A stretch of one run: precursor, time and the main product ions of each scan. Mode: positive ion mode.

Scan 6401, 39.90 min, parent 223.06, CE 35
BEGIN PEAKS
207.09: I = 100
209.00: I = 8
END PEAKS

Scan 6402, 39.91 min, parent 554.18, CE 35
BEGIN PEAKS
371.03: I = 100
411.49: I = 6
455.38: I = 6
465.12: I = 7
508.89: I = 11
512.53: I = 6
514.04: I = 5
515.38: I = 5
517.95: I = 15
518.91: I = 20
535.54: I = 61
536.18: I = 34
536.99: I = 10
537.93: I = 4
END PEAKS

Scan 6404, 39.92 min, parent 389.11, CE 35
BEGIN PEAKS
149.00: I = 11
166.82: I = 6
223.02: I = 5
296.94: I = 100
325.09: I = 2
370.36: I = 2
371.02: I = 13
END PEAKS

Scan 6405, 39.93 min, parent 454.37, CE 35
BEGIN PEAKS
203.20: I = 2
219.21: I = 100
END PEAKS

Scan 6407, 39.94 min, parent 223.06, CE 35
BEGIN PEAKS
207.07: I = 100
209.04: I = 9
END PEAKS

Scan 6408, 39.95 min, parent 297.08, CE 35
BEGIN PEAKS
279.32: I = 2
281.06: I = 100
END PEAKS

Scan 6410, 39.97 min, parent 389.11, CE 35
BEGIN PEAKS
149.05: I = 11
166.91: I = 8
223.17: I = 5
296.98: I = 100
370.95: I = 15
END PEAKS

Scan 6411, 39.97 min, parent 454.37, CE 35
BEGIN PEAKS
203.26: I = 2
219.21: I = 100
END PEAKS

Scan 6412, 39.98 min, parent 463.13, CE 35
BEGIN PEAKS
193.07: I = 11
194.25: I = 7
207.01: I = 18
296.91: I = 7
371.00: I = 18
382.23: I = 7
399.08: I = 8
400.36: I = 7
417.31: I = 11
422.04: I = 48
427.19: I = 6
428.98: I = 6
439.39: I = 9
444.87: I = 100
END PEAKS

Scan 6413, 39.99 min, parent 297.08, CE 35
BEGIN PEAKS
279.35: I = 2
281.10: I = 100
END PEAKS

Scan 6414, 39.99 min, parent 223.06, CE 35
BEGIN PEAKS
207.05: I = 100
209.08: I = 10
END PEAKS

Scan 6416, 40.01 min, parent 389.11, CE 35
BEGIN PEAKS
149.13: I = 10
166.85: I = 6
223.17: I = 4
296.94: I = 100
325.16: I = 2
370.44: I = 4
371.06: I = 13
END PEAKS

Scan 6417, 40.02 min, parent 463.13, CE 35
BEGIN PEAKS
149.26: I = 5
193.22: I = 8
194.06: I = 6
209.02: I = 8
296.81: I = 6
343.30: I = 7
370.84: I = 17
381.33: I = 9
400.18: I = 5
416.97: I = 8
421.99: I = 16
427.11: I = 5
439.29: I = 6
444.91: I = 100
END PEAKS

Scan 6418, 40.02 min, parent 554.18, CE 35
BEGIN PEAKS
271.49: I = 7
276.16: I = 9
290.97: I = 8
370.84: I = 100
403.12: I = 9
418.38: I = 8
454.36: I = 10
508.41: I = 20
509.18: I = 16
516.45: I = 11
517.99: I = 30
518.77: I = 37
535.53: I = 44
536.38: I = 68
END PEAKS

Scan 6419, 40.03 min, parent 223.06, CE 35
BEGIN PEAKS
207.09: I = 100
209.06: I = 10
END PEAKS

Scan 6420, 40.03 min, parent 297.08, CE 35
BEGIN PEAKS
279.32: I = 3
281.07: I = 100
END PEAKS

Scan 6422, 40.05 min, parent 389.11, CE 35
BEGIN PEAKS
149.14: I = 10
166.90: I = 7
223.18: I = 5
296.98: I = 100
343.17: I = 2
370.93: I = 14
END PEAKS

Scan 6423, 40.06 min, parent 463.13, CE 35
BEGIN PEAKS
194.13: I = 10
207.18: I = 8
208.28: I = 15
325.20: I = 8
370.54: I = 12
381.22: I = 9
399.50: I = 14
417.27: I = 17
422.21: I = 61
427.20: I = 17
428.83: I = 12
444.85: I = 100
448.23: I = 9
462.86: I = 8
END PEAKS

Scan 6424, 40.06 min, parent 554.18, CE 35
BEGIN PEAKS
223.08: I = 5
355.10: I = 7
370.25: I = 6
371.03: I = 100
473.15: I = 10
508.26: I = 7
509.38: I = 7
518.36: I = 24
519.22: I = 5
526.30: I = 6
534.51: I = 4
535.32: I = 21
536.21: I = 51
537.27: I = 5
END PEAKS

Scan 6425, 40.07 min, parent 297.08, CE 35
BEGIN PEAKS
279.30: I = 3
281.10: I = 100
END PEAKS

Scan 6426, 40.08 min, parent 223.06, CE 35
BEGIN PEAKS
207.07: I = 100
209.04: I = 9
END PEAKS

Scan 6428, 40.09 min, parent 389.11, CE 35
BEGIN PEAKS
149.16: I = 10
166.88: I = 7
223.01: I = 4
296.96: I = 100
325.05: I = 2
370.40: I = 3
371.03: I = 12
END PEAKS

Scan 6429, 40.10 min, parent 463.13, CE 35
BEGIN PEAKS
193.13: I = 10
194.15: I = 9
194.99: I = 7
208.21: I = 5
209.10: I = 6
297.10: I = 8
370.53: I = 9
371.15: I = 12
399.19: I = 6
417.20: I = 8
422.04: I = 40
427.09: I = 10
444.93: I = 100
445.70: I = 7
END PEAKS

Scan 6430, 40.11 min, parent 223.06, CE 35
BEGIN PEAKS
207.10: I = 100
209.11: I = 9
END PEAKS

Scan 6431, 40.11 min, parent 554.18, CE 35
BEGIN PEAKS
257.20: I = 17
355.25: I = 12
370.44: I = 18
371.10: I = 100
382.74: I = 15
508.26: I = 13
511.21: I = 15
512.71: I = 18
515.71: I = 15
518.53: I = 55
519.40: I = 18
535.74: I = 81
536.47: I = 54
541.39: I = 12
END PEAKS

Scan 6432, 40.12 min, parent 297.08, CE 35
BEGIN PEAKS
279.27: I = 2
281.08: I = 100
END PEAKS

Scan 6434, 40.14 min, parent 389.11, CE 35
BEGIN PEAKS
149.06: I = 10
166.91: I = 7
223.16: I = 4
296.96: I = 100
370.39: I = 3
371.09: I = 12
END PEAKS

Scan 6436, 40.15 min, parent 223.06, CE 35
BEGIN PEAKS
207.05: I = 100
209.03: I = 9
END PEAKS

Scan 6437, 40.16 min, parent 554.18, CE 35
BEGIN PEAKS
327.23: I = 6
335.29: I = 5
355.23: I = 13
370.99: I = 100
411.29: I = 12
471.66: I = 5
512.68: I = 14
517.94: I = 11
518.69: I = 25
524.50: I = 5
535.69: I = 53
536.41: I = 51
537.66: I = 8
545.34: I = 7
END PEAKS

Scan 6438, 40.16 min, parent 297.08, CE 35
BEGIN PEAKS
281.12: I = 100
END PEAKS

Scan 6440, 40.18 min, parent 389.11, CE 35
BEGIN PEAKS
149.08: I = 10
166.95: I = 6
223.16: I = 5
296.90: I = 100
370.93: I = 15
END PEAKS

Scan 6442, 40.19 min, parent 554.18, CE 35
BEGIN PEAKS
306.40: I = 8
355.26: I = 8
370.95: I = 59
411.55: I = 11
473.17: I = 8
498.08: I = 8
512.97: I = 14
516.24: I = 12
518.09: I = 10
519.11: I = 28
535.43: I = 24
536.04: I = 100
536.79: I = 22
545.87: I = 11
END PEAKS

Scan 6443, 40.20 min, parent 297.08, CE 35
BEGIN PEAKS
281.05: I = 100
END PEAKS

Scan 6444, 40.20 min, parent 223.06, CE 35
BEGIN PEAKS
207.06: I = 100
209.04: I = 9
END PEAKS

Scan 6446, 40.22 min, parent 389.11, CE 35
BEGIN PEAKS
149.06: I = 11
166.93: I = 6
223.15: I = 4
296.97: I = 100
342.97: I = 2
370.28: I = 2
371.03: I = 12
END PEAKS

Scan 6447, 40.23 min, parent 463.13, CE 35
BEGIN PEAKS
193.09: I = 11
194.06: I = 7
194.94: I = 8
207.09: I = 7
208.19: I = 9
209.10: I = 7
281.20: I = 5
297.18: I = 9
370.89: I = 14
382.50: I = 6
398.88: I = 9
399.70: I = 8
421.97: I = 31
444.96: I = 100
END PEAKS

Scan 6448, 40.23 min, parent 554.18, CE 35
BEGIN PEAKS
185.41: I = 10
355.09: I = 21
370.95: I = 100
491.12: I = 13
508.87: I = 12
512.13: I = 7
513.08: I = 20
517.84: I = 27
518.85: I = 53
524.87: I = 8
535.33: I = 36
536.43: I = 46
542.54: I = 7
554.32: I = 7
END PEAKS

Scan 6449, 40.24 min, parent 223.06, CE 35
BEGIN PEAKS
207.08: I = 100
209.09: I = 8
END PEAKS

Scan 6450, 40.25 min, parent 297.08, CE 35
BEGIN PEAKS
279.31: I = 2
281.04: I = 100
END PEAKS

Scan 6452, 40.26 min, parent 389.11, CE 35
BEGIN PEAKS
149.03: I = 11
166.92: I = 7
223.15: I = 5
296.95: I = 100
325.14: I = 2
370.40: I = 3
371.06: I = 14
END PEAKS

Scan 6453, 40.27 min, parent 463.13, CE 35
BEGIN PEAKS
149.12: I = 9
193.04: I = 12
194.20: I = 7
207.06: I = 6
350.69: I = 8
370.49: I = 6
371.24: I = 7
381.28: I = 11
399.29: I = 9
422.09: I = 40
427.21: I = 6
428.74: I = 6
444.87: I = 100
445.90: I = 7
END PEAKS

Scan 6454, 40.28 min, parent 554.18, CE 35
BEGIN PEAKS
184.23: I = 7
219.24: I = 7
354.90: I = 6
371.02: I = 100
395.38: I = 7
426.15: I = 7
507.59: I = 10
511.54: I = 6
513.07: I = 11
518.02: I = 7
518.90: I = 30
535.48: I = 70
536.22: I = 54
536.94: I = 26
END PEAKS

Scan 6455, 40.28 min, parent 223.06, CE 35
BEGIN PEAKS
207.04: I = 100
209.04: I = 8
END PEAKS

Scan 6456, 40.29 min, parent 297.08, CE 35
BEGIN PEAKS
279.17: I = 3
281.10: I = 100
END PEAKS

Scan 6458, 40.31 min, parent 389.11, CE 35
BEGIN PEAKS
132.83: I = 2
149.07: I = 11
166.84: I = 7
223.14: I = 5
296.98: I = 100
342.96: I = 2
370.89: I = 15
END PEAKS

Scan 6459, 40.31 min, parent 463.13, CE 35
BEGIN PEAKS
193.30: I = 14
194.31: I = 7
195.11: I = 6
207.11: I = 6
208.04: I = 9
223.11: I = 9
370.89: I = 13
398.09: I = 7
399.21: I = 26
400.28: I = 10
418.07: I = 6
422.16: I = 46
427.23: I = 9
445.01: I = 100
END PEAKS

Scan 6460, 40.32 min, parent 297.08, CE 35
BEGIN PEAKS
279.31: I = 3
281.05: I = 100
END PEAKS

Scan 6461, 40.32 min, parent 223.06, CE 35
BEGIN PEAKS
207.11: I = 100
208.98: I = 8
END PEAKS

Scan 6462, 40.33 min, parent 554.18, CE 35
BEGIN PEAKS
275.24: I = 13
276.29: I = 5
332.23: I = 5
340.34: I = 5
370.95: I = 100
429.38: I = 6
509.30: I = 7
512.56: I = 5
516.20: I = 7
518.09: I = 15
519.13: I = 7
534.16: I = 6
535.46: I = 15
536.25: I = 55
END PEAKS

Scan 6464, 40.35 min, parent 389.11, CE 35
BEGIN PEAKS
149.10: I = 9
166.93: I = 7
223.07: I = 5
296.94: I = 100
370.99: I = 14
END PEAKS

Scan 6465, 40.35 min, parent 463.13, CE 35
BEGIN PEAKS
193.06: I = 10
194.99: I = 8
207.18: I = 8
208.30: I = 10
297.02: I = 14
308.17: I = 9
371.04: I = 22
399.08: I = 19
416.98: I = 14
418.23: I = 14
422.18: I = 32
444.38: I = 23
445.05: I = 100
445.91: I = 9
END PEAKS

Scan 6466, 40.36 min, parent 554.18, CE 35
BEGIN PEAKS
210.31: I = 6
275.29: I = 11
276.31: I = 9
370.88: I = 100
475.51: I = 6
508.01: I = 18
508.95: I = 9
512.67: I = 8
516.35: I = 5
518.19: I = 19
519.03: I = 10
535.76: I = 59
536.68: I = 18
537.53: I = 7
END PEAKS

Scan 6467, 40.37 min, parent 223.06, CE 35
BEGIN PEAKS
207.04: I = 100
209.09: I = 8
END PEAKS

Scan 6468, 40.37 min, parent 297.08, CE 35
BEGIN PEAKS
279.41: I = 2
281.10: I = 100
END PEAKS

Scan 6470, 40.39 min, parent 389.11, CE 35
BEGIN PEAKS
133.07: I = 2
149.04: I = 11
166.87: I = 7
223.12: I = 5
296.93: I = 100
370.91: I = 17
END PEAKS

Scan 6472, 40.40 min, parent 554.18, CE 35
BEGIN PEAKS
309.17: I = 7
341.36: I = 5
370.96: I = 100
461.84: I = 6
509.49: I = 11
516.30: I = 6
517.95: I = 17
518.86: I = 25
521.85: I = 5
525.46: I = 5
534.78: I = 6
535.82: I = 32
536.56: I = 59
545.40: I = 5
END PEAKS

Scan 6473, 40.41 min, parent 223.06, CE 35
BEGIN PEAKS
207.04: I = 100
209.18: I = 8
END PEAKS

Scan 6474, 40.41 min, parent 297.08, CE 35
BEGIN PEAKS
279.24: I = 3
281.11: I = 100
END PEAKS

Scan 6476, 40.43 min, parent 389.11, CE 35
BEGIN PEAKS
149.15: I = 10
166.95: I = 8
223.06: I = 5
296.93: I = 100
370.86: I = 16
END PEAKS

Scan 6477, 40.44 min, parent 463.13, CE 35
BEGIN PEAKS
193.32: I = 9
207.21: I = 8
208.45: I = 10
209.22: I = 9
215.04: I = 8
296.86: I = 8
371.20: I = 11
382.43: I = 9
390.21: I = 14
399.20: I = 15
418.36: I = 8
422.17: I = 27
427.10: I = 9
444.91: I = 100
END PEAKS

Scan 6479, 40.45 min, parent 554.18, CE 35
BEGIN PEAKS
355.09: I = 9
371.03: I = 100
443.52: I = 5
464.19: I = 5
490.73: I = 10
507.50: I = 6
508.42: I = 10
509.13: I = 11
512.62: I = 12
516.06: I = 13
518.08: I = 10
518.93: I = 30
535.63: I = 56
536.47: I = 61
END PEAKS

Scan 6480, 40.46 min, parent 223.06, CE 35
BEGIN PEAKS
207.04: I = 100
209.07: I = 9
END PEAKS

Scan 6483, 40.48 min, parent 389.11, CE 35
BEGIN PEAKS
149.15: I = 11
166.94: I = 6
223.08: I = 6
281.15: I = 5
296.95: I = 100
324.97: I = 2
343.42: I = 3
370.43: I = 3
371.06: I = 16
END PEAKS

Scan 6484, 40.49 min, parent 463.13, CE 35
BEGIN PEAKS
193.18: I = 12
207.30: I = 7
209.13: I = 10
297.09: I = 11
322.24: I = 7
371.05: I = 11
390.07: I = 17
400.23: I = 14
417.62: I = 8
422.10: I = 34
427.19: I = 20
429.12: I = 12
444.39: I = 16
445.00: I = 100
END PEAKS

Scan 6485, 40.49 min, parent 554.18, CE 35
BEGIN PEAKS
201.16: I = 2
355.05: I = 3
371.05: I = 100
411.02: I = 3
491.39: I = 7
509.06: I = 5
512.78: I = 5
515.89: I = 3
517.76: I = 3
518.72: I = 11
535.47: I = 16
536.48: I = 35
545.80: I = 3
END PEAKS

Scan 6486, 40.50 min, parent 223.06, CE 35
BEGIN PEAKS
207.04: I = 100
209.15: I = 8
END PEAKS

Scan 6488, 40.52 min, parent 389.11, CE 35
BEGIN PEAKS
149.09: I = 10
166.84: I = 7
223.15: I = 5
296.97: I = 100
370.33: I = 3
371.04: I = 12
END PEAKS

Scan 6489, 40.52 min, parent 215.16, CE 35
BEGIN PEAKS
74.08: I = 100
88.11: I = 2
116.04: I = 39
END PEAKS

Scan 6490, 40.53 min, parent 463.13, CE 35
BEGIN PEAKS
149.13: I = 8
194.09: I = 10
201.42: I = 5
208.30: I = 18
209.25: I = 8
223.16: I = 10
296.96: I = 13
371.11: I = 14
390.15: I = 18
399.22: I = 13
422.25: I = 17
441.71: I = 7
444.79: I = 100
445.54: I = 14
END PEAKS

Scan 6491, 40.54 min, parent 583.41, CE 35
BEGIN PEAKS
221.27: I = 11
356.09: I = 5
371.02: I = 15
372.06: I = 21
375.46: I = 3
377.30: I = 4
385.44: I = 3
399.32: I = 4
425.40: I = 10
477.32: I = 7
491.43: I = 100
519.55: I = 3
547.19: I = 3
565.39: I = 23
END PEAKS

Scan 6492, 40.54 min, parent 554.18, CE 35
BEGIN PEAKS
280.57: I = 6
282.25: I = 6
355.20: I = 7
371.08: I = 100
393.65: I = 6
395.47: I = 7
419.23: I = 12
508.51: I = 14
509.29: I = 7
512.26: I = 6
518.27: I = 25
518.96: I = 11
535.27: I = 36
536.25: I = 96
END PEAKS

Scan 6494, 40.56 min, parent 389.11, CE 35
BEGIN PEAKS
149.16: I = 10
166.85: I = 8
223.06: I = 4
297.05: I = 100
370.93: I = 16
END PEAKS

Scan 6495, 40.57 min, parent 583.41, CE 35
BEGIN PEAKS
209.30: I = 3
221.13: I = 11
223.20: I = 3
356.12: I = 4
364.33: I = 3
371.04: I = 11
372.00: I = 23
399.32: I = 4
425.45: I = 10
477.50: I = 4
491.39: I = 100
519.80: I = 4
547.52: I = 4
565.38: I = 24
END PEAKS

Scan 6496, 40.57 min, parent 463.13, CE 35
BEGIN PEAKS
206.91: I = 9
208.04: I = 11
209.29: I = 9
222.90: I = 15
297.00: I = 14
371.13: I = 22
381.03: I = 8
390.22: I = 12
399.26: I = 18
417.12: I = 9
422.40: I = 16
429.10: I = 8
444.88: I = 100
445.81: I = 10
END PEAKS

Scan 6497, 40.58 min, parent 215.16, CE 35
BEGIN PEAKS
74.06: I = 100
88.05: I = 3
116.14: I = 58
173.30: I = 2
197.19: I = 2
206.67: I = 4
END PEAKS

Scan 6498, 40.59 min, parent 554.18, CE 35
BEGIN PEAKS
314.51: I = 7
355.16: I = 11
370.49: I = 14
371.10: I = 100
406.82: I = 6
456.63: I = 9
491.06: I = 10
507.91: I = 7
508.73: I = 7
512.49: I = 9
518.18: I = 13
519.14: I = 18
535.13: I = 36
536.19: I = 64
END PEAKS

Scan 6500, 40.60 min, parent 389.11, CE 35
BEGIN PEAKS
149.17: I = 12
167.00: I = 7
223.10: I = 5
296.96: I = 100
343.00: I = 2
371.02: I = 15
END PEAKS

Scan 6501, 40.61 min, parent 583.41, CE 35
BEGIN PEAKS
221.11: I = 16
356.17: I = 6
364.47: I = 4
370.95: I = 13
372.02: I = 26
377.36: I = 6
399.33: I = 4
425.35: I = 12
477.49: I = 4
491.37: I = 100
519.47: I = 4
547.36: I = 3
564.91: I = 5
565.57: I = 18
END PEAKS

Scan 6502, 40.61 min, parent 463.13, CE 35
BEGIN PEAKS
193.08: I = 16
195.15: I = 8
207.17: I = 11
209.07: I = 11
223.17: I = 7
296.88: I = 16
370.86: I = 28
389.89: I = 10
399.05: I = 15
400.16: I = 9
418.05: I = 8
422.25: I = 33
444.51: I = 34
445.21: I = 100
END PEAKS

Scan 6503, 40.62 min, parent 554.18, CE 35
BEGIN PEAKS
354.50: I = 5
370.95: I = 100
429.00: I = 7
433.63: I = 7
454.71: I = 8
459.14: I = 7
490.16: I = 5
491.52: I = 9
513.32: I = 11
518.24: I = 15
518.96: I = 31
535.21: I = 23
536.29: I = 79
554.16: I = 6
END PEAKS

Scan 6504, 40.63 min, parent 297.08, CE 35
BEGIN PEAKS
281.06: I = 100
END PEAKS

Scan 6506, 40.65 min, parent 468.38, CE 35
BEGIN PEAKS
203.29: I = 5
219.23: I = 100
220.23: I = 12
249.96: I = 6
END PEAKS

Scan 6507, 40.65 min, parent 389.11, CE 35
BEGIN PEAKS
149.15: I = 12
166.98: I = 8
223.15: I = 7
281.13: I = 3
283.37: I = 2
296.95: I = 100
326.35: I = 3
343.03: I = 3
370.97: I = 19
END PEAKS

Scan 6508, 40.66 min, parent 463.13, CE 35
BEGIN PEAKS
192.99: I = 13
194.64: I = 14
207.07: I = 16
223.08: I = 8
297.10: I = 16
370.99: I = 12
399.23: I = 16
400.35: I = 14
417.06: I = 15
421.71: I = 7
422.42: I = 17
444.39: I = 29
445.02: I = 100
448.11: I = 7
END PEAKS

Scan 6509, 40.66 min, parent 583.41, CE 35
BEGIN PEAKS
221.27: I = 12
223.32: I = 5
235.22: I = 3
356.21: I = 4
370.97: I = 16
372.03: I = 34
375.15: I = 4
377.30: I = 7
385.32: I = 4
425.46: I = 11
477.36: I = 6
491.36: I = 100
519.85: I = 4
565.40: I = 19
END PEAKS

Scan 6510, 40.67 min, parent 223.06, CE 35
BEGIN PEAKS
207.08: I = 100
209.07: I = 8
END PEAKS

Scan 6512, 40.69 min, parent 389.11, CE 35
BEGIN PEAKS
149.14: I = 10
166.84: I = 6
223.04: I = 4
296.92: I = 100
325.15: I = 2
370.45: I = 4
371.10: I = 12
END PEAKS

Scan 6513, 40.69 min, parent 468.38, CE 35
BEGIN PEAKS
203.19: I = 4
219.26: I = 100
250.05: I = 6
END PEAKS

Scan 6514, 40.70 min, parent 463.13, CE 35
BEGIN PEAKS
194.16: I = 8
195.23: I = 8
207.17: I = 17
268.76: I = 7
371.01: I = 18
381.30: I = 10
398.49: I = 8
399.26: I = 17
419.55: I = 8
421.51: I = 10
422.25: I = 30
444.49: I = 22
445.17: I = 100
446.09: I = 10
END PEAKS

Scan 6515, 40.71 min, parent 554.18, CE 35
BEGIN PEAKS
275.50: I = 5
355.09: I = 11
371.11: I = 100
377.46: I = 5
491.19: I = 5
508.79: I = 9
509.39: I = 7
512.61: I = 13
515.68: I = 13
518.00: I = 17
518.96: I = 30
530.56: I = 5
535.46: I = 58
536.32: I = 58
END PEAKS

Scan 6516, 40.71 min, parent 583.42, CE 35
BEGIN PEAKS
221.23: I = 11
287.31: I = 5
364.37: I = 3
371.33: I = 25
372.10: I = 29
375.35: I = 4
385.33: I = 3
399.36: I = 4
425.33: I = 10
477.44: I = 5
491.45: I = 100
519.61: I = 8
547.25: I = 4
565.46: I = 27
END PEAKS

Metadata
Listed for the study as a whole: Physcomitrium patens, blank sample
Mass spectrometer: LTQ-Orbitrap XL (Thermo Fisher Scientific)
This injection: organism: Physcomitrium patens; treatment: 14C treatment; tissue: gametophore; strain: Gransden
Data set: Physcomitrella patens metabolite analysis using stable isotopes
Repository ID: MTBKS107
